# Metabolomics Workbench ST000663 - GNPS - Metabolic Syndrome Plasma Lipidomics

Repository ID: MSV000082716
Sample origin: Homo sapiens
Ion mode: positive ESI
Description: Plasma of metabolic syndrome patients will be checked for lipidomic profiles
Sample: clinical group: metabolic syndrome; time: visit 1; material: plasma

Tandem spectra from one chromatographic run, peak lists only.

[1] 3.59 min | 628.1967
207.034 -- 202
223.064 -- 157
267.000 -- 287
281.050 -- 177
341.020 -- 243
355.066 -- 1000
371.099 -- 667
431.798 -- 73
445.106 -- 74
445.119 -- 222

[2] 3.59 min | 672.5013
120.091 -- 27
155.105 -- 30
171.100 -- 60
184.069 -- 25
227.126 -- 324
341.302 -- 56
381.222 -- 218
399.234 -- 517
467.367 -- 471
467.395 -- 39
483.362 -- 433
531.400 -- 236
559.071 -- 29
637.463 -- 496
655.334 -- 62
655.477 -- 109
672.497 -- 1000

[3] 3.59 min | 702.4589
86.095 -- 13
184.072 -- 294
281.042 -- 211
355.064 -- 53
355.085 -- 53
371.103 -- 215
445.118 -- 88
684.459 -- 110
702.464 -- 1000

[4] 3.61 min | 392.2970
149.023 -- 1000
150.026 -- 503
167.034 -- 124
168.037 -- 55
280.160 -- 68

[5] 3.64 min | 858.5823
184.073 -- 115
524.369 -- 6
664.466 -- 6
780.538 -- 6
798.569 -- 7
799.494 -- 6
822.561 -- 52
840.569 -- 113
858.577 -- 1000

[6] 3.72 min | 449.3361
59.062 -- 1000
449.332 -- 574

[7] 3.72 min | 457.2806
323.227 -- 960
341.239 -- 477
397.251 -- 63
397.267 -- 134
397.305 -- 116
427.266 -- 66
457.283 -- 1000

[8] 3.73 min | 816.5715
184.072 -- 150
185.071 -- 9
457.278 -- 7
633.486 -- 11
798.559 -- 178
813.961 -- 11
816.567 -- 1000

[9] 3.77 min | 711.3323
59.063 -- 182
184.074 -- 30
538.014 -- 40
600.029 -- 21
681.411 -- 23
709.072 -- 12
711.331 -- 1000

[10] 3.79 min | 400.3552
88.114 -- 69
161.132 -- 17
175.011 -- 18
199.076 -- 19
200.077 -- 19
382.367 -- 40
400.358 -- 1000

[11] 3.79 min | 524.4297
59.063 -- 45
95.088 -- 58
133.066 -- 216
184.072 -- 251
357.235 -- 478
357.251 -- 168
411.320 -- 96
446.378 -- 125
447.361 -- 75
464.376 -- 442
506.368 -- 80
506.423 -- 1000
524.429 -- 538

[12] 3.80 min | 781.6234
184.074 -- 570
185.076 -- 101
381.295 -- 1000
382.355 -- 42
423.326 -- 114
708.383 -- 57
719.383 -- 57
746.439 -- 98
746.547 -- 44
763.478 -- 118
763.501 -- 44
763.534 -- 74
764.586 -- 118
781.633 -- 160

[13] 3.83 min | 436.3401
71.085 -- 50
71.101 -- 60
149.023 -- 718
167.034 -- 237
184.077 -- 401
256.966 -- 114
271.997 -- 97
279.155 -- 148
365.234 -- 135
375.984 -- 275
391.279 -- 222
436.337 -- 1000

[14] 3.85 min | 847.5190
184.072 -- 455
185.074 -- 91
217.157 -- 81
235.167 -- 41
578.307 -- 65
578.335 -- 44
625.393 -- 78
662.308 -- 68
687.432 -- 125
718.374 -- 55
756.404 -- 42
774.412 -- 47
787.461 -- 42
787.549 -- 86
788.536 -- 106
789.545 -- 1000
811.501 -- 48
811.567 -- 64
812.459 -- 118
829.542 -- 269
830.479 -- 44
830.539 -- 98

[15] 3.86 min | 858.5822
184.073 -- 105
798.560 -- 11
822.555 -- 32
840.575 -- 180
858.577 -- 1000

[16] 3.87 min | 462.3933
69.071 -- 54
137.060 -- 115
147.071 -- 60
163.072 -- 57
165.090 -- 218
166.088 -- 95
167.070 -- 143
176.099 -- 69
184.071 -- 60
237.161 -- 264
341.015 -- 406
359.026 -- 56
399.362 -- 159
403.353 -- 912
427.351 -- 622
429.083 -- 164
432.746 -- 61
444.375 -- 607
444.392 -- 136
445.119 -- 615
445.366 -- 755
462.388 -- 1000

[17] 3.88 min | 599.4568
300.123 -- 111
340.154 -- 56
406.373 -- 110
564.402 -- 1000
581.431 -- 76
599.456 -- 409

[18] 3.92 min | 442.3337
144.045 -- 315
149.027 -- 160
176.031 -- 1000
184.069 -- 89
318.009 -- 117
442.339 -- 925

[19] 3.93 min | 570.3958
169.058 -- 209
371.322 -- 183
377.344 -- 46
387.321 -- 93
389.343 -- 328
493.361 -- 343
535.361 -- 785
553.367 -- 56
553.391 -- 447
553.459 -- 223
570.393 -- 1000

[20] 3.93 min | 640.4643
59.062 -- 188
88.112 -- 19
184.075 -- 41
250.175 -- 437
439.339 -- 85
640.466 -- 1000

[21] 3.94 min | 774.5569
124.997 -- 16
184.073 -- 173
384.341 -- 9
534.320 -- 19
615.491 -- 22
700.178 -- 9
740.523 -- 44
756.479 -- 24
756.550 -- 186
756.601 -- 10
774.549 -- 1000

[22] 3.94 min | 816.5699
184.072 -- 156
185.078 -- 10
676.455 -- 7
716.481 -- 17
798.560 -- 138
816.567 -- 1000

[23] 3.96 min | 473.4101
176.106 -- 211
184.073 -- 112
184.091 -- 52
205.134 -- 95
355.110 -- 54
385.160 -- 75
413.267 -- 1000
414.294 -- 58
455.396 -- 129
473.410 -- 701

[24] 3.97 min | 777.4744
163.113 -- 141
179.105 -- 212
184.075 -- 83
219.175 -- 716
281.046 -- 40
346.171 -- 52
355.080 -- 53
468.207 -- 78
524.256 -- 40
524.273 -- 295
592.263 -- 120
619.408 -- 40
648.325 -- 490
648.352 -- 132
686.389 -- 83
704.380 -- 282
742.440 -- 92
742.453 -- 76
758.557 -- 77
759.524 -- 44
759.556 -- 91
777.476 -- 1000

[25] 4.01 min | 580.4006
119.088 -- 215
184.076 -- 927
425.343 -- 193
545.413 -- 503
563.368 -- 1000
580.399 -- 226

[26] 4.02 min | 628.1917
207.030 -- 46
223.062 -- 269
225.045 -- 41
266.999 -- 154
281.051 -- 212
285.010 -- 69
297.080 -- 108
341.016 -- 215
355.069 -- 1000
371.101 -- 1000
429.088 -- 191
445.116 -- 196
593.158 -- 59
611.169 -- 43
628.192 -- 508

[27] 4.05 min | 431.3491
71.090 -- 31
85.101 -- 27
137.060 -- 27
151.075 -- 68
156.144 -- 57
161.094 -- 15
167.069 -- 244
174.152 -- 68
175.145 -- 68
179.074 -- 23
179.109 -- 31
189.127 -- 32
192.073 -- 16
203.103 -- 25
207.099 -- 17
221.120 -- 34
297.269 -- 131
297.290 -- 30
298.257 -- 30
298.281 -- 303
361.282 -- 22
431.353 -- 1000

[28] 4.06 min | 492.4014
102.128 -- 1000
251.045 -- 176
307.110 -- 215
363.169 -- 438
411.095 -- 124
419.228 -- 311
475.297 -- 811

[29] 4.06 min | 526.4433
88.112 -- 722
133.090 -- 65
136.062 -- 87
149.037 -- 46
184.077 -- 140
327.198 -- 237
327.224 -- 102
466.370 -- 162
526.447 -- 1000

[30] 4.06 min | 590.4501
104.107 -- 108
119.090 -- 54
133.099 -- 51
161.130 -- 114
184.066 -- 38
369.352 -- 61
573.320 -- 232
573.340 -- 38
590.447 -- 1000

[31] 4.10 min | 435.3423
72.076 -- 64
81.067 -- 68
124.997 -- 46
184.073 -- 1000
256.966 -- 212
287.000 -- 64
395.300 -- 250
395.311 -- 188
400.313 -- 76
400.330 -- 76
417.330 -- 84
426.288 -- 156
435.345 -- 158

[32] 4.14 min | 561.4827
171.061 -- 50
171.146 -- 76
369.352 -- 898
370.346 -- 1000

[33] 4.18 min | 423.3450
59.064 -- 150
71.084 -- 99
125.061 -- 343
149.022 -- 672
154.933 -- 73
159.111 -- 295
165.084 -- 113
172.944 -- 115
184.070 -- 291
214.988 -- 757
233.004 -- 446
249.032 -- 46
256.999 -- 141
258.944 -- 47
263.268 -- 95
274.966 -- 145
302.963 -- 102
318.994 -- 52
405.332 -- 1000
406.304 -- 177

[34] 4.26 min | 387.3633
153.075 -- 219
327.077 -- 1000
369.200 -- 170
370.136 -- 340
387.366 -- 189

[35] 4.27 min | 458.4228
88.113 -- 1000
173.040 -- 104
184.074 -- 478
285.167 -- 178
286.170 -- 45
315.181 -- 47
331.151 -- 144
351.176 -- 182
398.290 -- 264
398.298 -- 246
416.303 -- 979
416.346 -- 162
423.330 -- 54
440.363 -- 92

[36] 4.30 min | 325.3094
95.090 -- 81
177.075 -- 330
180.174 -- 1000
208.164 -- 119
208.180 -- 537
226.179 -- 934
308.265 -- 291

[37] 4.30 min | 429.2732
184.075 -- 588
225.077 -- 226
237.076 -- 145
333.168 -- 620
351.176 -- 1000
351.247 -- 283
366.268 -- 217
369.197 -- 217
383.325 -- 222
429.278 -- 832

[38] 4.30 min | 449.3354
59.063 -- 753
449.335 -- 1000

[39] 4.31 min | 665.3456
81.031 -- 57
119.085 -- 457
131.079 -- 137
133.065 -- 339
184.070 -- 87
235.145 -- 73
237.163 -- 574
243.102 -- 50
263.127 -- 26
279.120 -- 107
411.176 -- 187
429.182 -- 182
441.187 -- 50
545.248 -- 186
665.336 -- 1000

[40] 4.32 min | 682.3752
119.085 -- 265
133.064 -- 385
235.151 -- 176
237.166 -- 210
243.106 -- 56
279.113 -- 60
279.129 -- 45
307.115 -- 181
411.179 -- 245
413.199 -- 164
441.183 -- 296
531.250 -- 83
531.278 -- 186
545.251 -- 94
665.337 -- 1000

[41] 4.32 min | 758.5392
184.074 -- 1000
281.047 -- 89
617.495 -- 44
654.341 -- 91
663.456 -- 91
675.200 -- 69
722.492 -- 95
740.502 -- 296
740.523 -- 689
740.540 -- 205
740.569 -- 193

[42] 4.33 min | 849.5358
161.097 -- 52
179.104 -- 29
184.070 -- 51
195.102 -- 36
217.161 -- 28
219.175 -- 169
235.169 -- 33
306.111 -- 30
380.180 -- 33
514.217 -- 39
542.235 -- 30
596.331 -- 63
598.333 -- 73
608.265 -- 211
657.493 -- 44
664.308 -- 116
720.365 -- 103
758.437 -- 47
775.497 -- 48
814.507 -- 153
840.563 -- 25
849.539 -- 1000

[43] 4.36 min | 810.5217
184.074 -- 31
609.447 -- 26
627.454 -- 113
750.462 -- 16
751.448 -- 163
775.555 -- 11
792.498 -- 18
792.539 -- 39
810.516 -- 1000

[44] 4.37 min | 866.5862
184.072 -- 130
217.157 -- 12
219.175 -- 20
220.181 -- 10
624.250 -- 13
625.247 -- 29
737.360 -- 13
775.417 -- 15
807.470 -- 16
830.587 -- 17
831.479 -- 7
831.502 -- 12
848.471 -- 7
848.580 -- 153
849.493 -- 10
866.582 -- 1000

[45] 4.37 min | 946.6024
184.071 -- 64
185.076 -- 63
219.177 -- 21
556.399 -- 8
694.421 -- 94
818.558 -- 31
886.551 -- 64
929.571 -- 33
946.591 -- 1000

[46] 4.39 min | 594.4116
119.087 -- 311
184.074 -- 87
577.383 -- 1000
577.426 -- 77

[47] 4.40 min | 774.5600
184.073 -- 259
756.550 -- 833
774.554 -- 1000

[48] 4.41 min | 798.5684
149.022 -- 251
167.033 -- 79
184.073 -- 345
261.150 -- 66
279.156 -- 118
391.282 -- 1000
739.478 -- 51
780.547 -- 904

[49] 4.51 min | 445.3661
59.061 -- 22
83.087 -- 26
151.074 -- 17
165.096 -- 189
175.115 -- 56
177.086 -- 75
184.072 -- 176
189.089 -- 58
191.113 -- 19
203.103 -- 205
217.116 -- 41
231.137 -- 43
312.295 -- 50
333.132 -- 26
341.013 -- 52
348.328 -- 105
417.363 -- 201
427.351 -- 392
427.377 -- 58
445.366 -- 1000

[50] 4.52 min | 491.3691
59.062 -- 239
100.111 -- 792
101.115 -- 500
107.082 -- 193
149.023 -- 152
165.096 -- 319
167.073 -- 161
168.078 -- 81
184.069 -- 147
255.017 -- 397
357.125 -- 205
371.185 -- 120
377.321 -- 845
387.106 -- 367
403.161 -- 374
411.345 -- 252
431.346 -- 1000
431.359 -- 871
440.369 -- 261
473.278 -- 135
474.303 -- 812

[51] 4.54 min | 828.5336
184.073 -- 560
636.386 -- 57
768.480 -- 42
810.525 -- 1000
811.504 -- 49
816.549 -- 45
819.476 -- 49

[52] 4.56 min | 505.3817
165.089 -- 49
297.101 -- 175
445.360 -- 161
487.243 -- 112
487.430 -- 224
505.374 -- 1000

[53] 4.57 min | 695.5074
512.440 -- 322
580.525 -- 63
636.430 -- 403
677.521 -- 28
695.502 -- 1000

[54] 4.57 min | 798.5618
149.023 -- 38
184.074 -- 167
391.283 -- 155
562.331 -- 20
780.549 -- 467
798.554 -- 1000

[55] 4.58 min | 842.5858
184.073 -- 159
806.561 -- 11
824.572 -- 239
842.586 -- 1000

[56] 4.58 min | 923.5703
217.157 -- 150
828.489 -- 30
838.559 -- 182
863.498 -- 93
888.535 -- 235
888.565 -- 94
892.471 -- 63
906.518 -- 32
923.567 -- 1000

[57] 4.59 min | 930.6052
184.072 -- 83
758.491 -- 308
870.485 -- 30
872.569 -- 18
912.615 -- 12
930.601 -- 1000

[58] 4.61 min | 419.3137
71.087 -- 150
127.146 -- 120
149.023 -- 1000
167.039 -- 104
184.071 -- 386
273.213 -- 132
293.177 -- 137
305.259 -- 187
351.191 -- 100
363.183 -- 102
395.311 -- 266
395.325 -- 53
401.341 -- 107
402.224 -- 214
419.313 -- 866

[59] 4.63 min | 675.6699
125.001 -- 48
184.073 -- 1000
185.078 -- 373
186.077 -- 120
338.345 -- 54
342.201 -- 68
426.312 -- 41
657.513 -- 141
675.675 -- 82

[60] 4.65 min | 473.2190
147.019 -- 95
147.116 -- 44
229.002 -- 43
305.030 -- 42
361.097 -- 101
417.158 -- 1000
473.220 -- 334

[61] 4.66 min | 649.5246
184.073 -- 1000
562.394 -- 72

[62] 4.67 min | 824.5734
184.073 -- 183
765.480 -- 32
806.558 -- 617
824.569 -- 1000

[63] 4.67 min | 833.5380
184.074 -- 25
217.158 -- 182
219.173 -- 227
260.165 -- 33
346.175 -- 87
417.160 -- 45
524.276 -- 87
562.326 -- 197
564.335 -- 52
580.317 -- 30
580.343 -- 41
592.260 -- 53
630.316 -- 24
648.325 -- 103
686.386 -- 42
704.386 -- 107
742.442 -- 218
760.442 -- 44
780.499 -- 57
798.501 -- 300
816.501 -- 28
833.538 -- 1000
